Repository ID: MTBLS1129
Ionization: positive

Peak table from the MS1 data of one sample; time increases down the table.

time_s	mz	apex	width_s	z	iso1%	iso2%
164	231.910	5.2e3	3	-	-	-
164	736.165	3.1e3	2	-	-	-
164	512.256	2.8e3	2	-	-	-
164	497.005	2.1e4	2	-	-	-
164	496.754	1.8e4	2	2	66	-
164	491.932	8.9e3	2	3	69	-
164	662.001	8.2e3	2	3	101	-
164	506.270	4.8e3	2	2	47	-
164	737.392	4.4e3	2	2	82	-
164	517.261	3.7e3	3	2	60	-
164	506.491	2.9e3	2	-	-	-
164	201.123	2.9e3	2	-	-	-
165	332.216	1.4e4	2	1	16	-
165	413.883	7.4e3	2	3	63	-
165	620.318	3.9e3	2	-	-	-
165	282.903	3.8e3	17	-	-	-
165	431.249	3.5e3	3	-	-	-
165	478.236	3.3e3	3	2	60	-
165	478.486	3.0e3	2	-	-	-
165	574.322	2.9e3	3	3	95	-
165	437.235	1.8e4	3	1	16	-
165	415.253	6.2e3	2	-	-	-
165	400.584	6.0e3	2	3	61	-
165	430.995	3.4e3	2	2	52	-
166	300.199	1.3e4	3	2	36	-
166	688.774	4.3e3	2	2	62	-
166	343.131	1.8e4	2	1	13	-
167	625.634	5.0e3	2	3	105	-
167	397.227	1.3e4	2	2	46	-
167	965.732	3.5e3	2	3	140	-
167	583.648	3.0e3	2	-	-	-
167	734.542	3.0e3	2	-	-	-
167	734.293	2.8e3	2	2	60	-
167	248.223	1.3e4	2	-	-	-
167	583.306	4.6e3	3	-	-	-
167	442.926	8.1e3	2	3	86	-
167	441.787	6.4e3	2	2	49	-
167	882.568	5.0e3	2	1	48	19
167	663.883	4.3e3	2	2	80	-
168	272.936	9.1e3	8	-	-	-
168	328.223	5.8e3	2	-	-	-
168	231.907	5.7e3	1	-	-	-
168	445.926	5.3e3	3	3	103	-
168	555.364	4.5e3	2	-	-	-
168	462.254	3.3e3	2	-	-	-
169	443.603	3.7e3	2	-	-	-
169	236.999	3.0e3	5	-	-	-
169	505.524	4.0e3	3	-	-	-
169	505.276	3.8e3	2	2	80	-
169	866.952	3.6e3	2	2	97	-
169	433.981	1.2e4	2	2	45	-
169	434.232	1.0e4	3	-	-	-
169	429.478	4.1e3	2	2	55	-
169	429.730	3.9e3	2	-	-	-
169	590.955	3.8e3	2	3	118	-
169	443.722	2.9e3	3	-	-	-
170	514.789	3.9e3	2	2	64	-
170	579.321	3.7e3	3	-	-	-
170	695.040	3.5e3	2	3	116	-
170	476.305	2.0e4	2	1	17	-
170	521.782	2.8e3	2	2	49	-
170	481.261	1.1e4	2	1	21	-
170	631.347	7.2e3	2	2	71	-
170	515.038	4.6e3	2	-	-	-
170	421.236	3.8e3	2	3	70	-
170	459.277	2.8e3	2	-	-	-
171	218.974	2.8e3	13	-	-	-
171	539.788	6.9e3	4	2	65	-
171	451.743	5.7e3	2	2	51	-
171	451.992	5.7e3	2	-	-	-
171	601.983	6.6e3	2	3	100	-
172	609.971	4.4e3	2	3	107	-
172	565.603	1.0e4	2	3	84	-
172	730.076	3.5e3	2	3	122	-
172	274.968	3.5e3	3	-	-	-
172	470.252	1.4e4	2	-	-	-
172	479.240	6.5e3	3	-	-	-
172	478.988	5.9e3	2	2	59	-
172	937.990	4.1e3	3	2	101	-
172	469.258	3.5e3	5	-	-	-
172	552.785	3.1e3	2	2	47	-
172	632.990	2.9e3	2	3	96	-
173	393.200	1.7e4	2	2	40	-
173	393.453	1.5e4	3	-	-	-
173	523.932	9.5e3	2	3	88	-
173	638.317	5.9e3	3	3	105	-
173	520.803	2.1e4	2	2	54	-
173	516.314	9.3e3	2	1	23	-
173	558.314	3.2e3	2	3	101	-
174	637.863	3.3e3	3	-	-	-
174	274.965	3.2e3	4	-	-	-
174	681.382	5.0e3	2	2	85	-
174	520.333	1.4e4	2	-	-	-
174	525.288	6.2e3	2	1	25	-
174	547.777	2.8e3	2	-	-	-
175	542.290	6.2e3	2	-	-	-
175	542.040	5.0e3	3	2	83	-
175	434.034	3.3e3	2	-	-	-
175	434.236	3.3e3	3	-	-	-
175	236.999	3.1e3	6	-	-	-
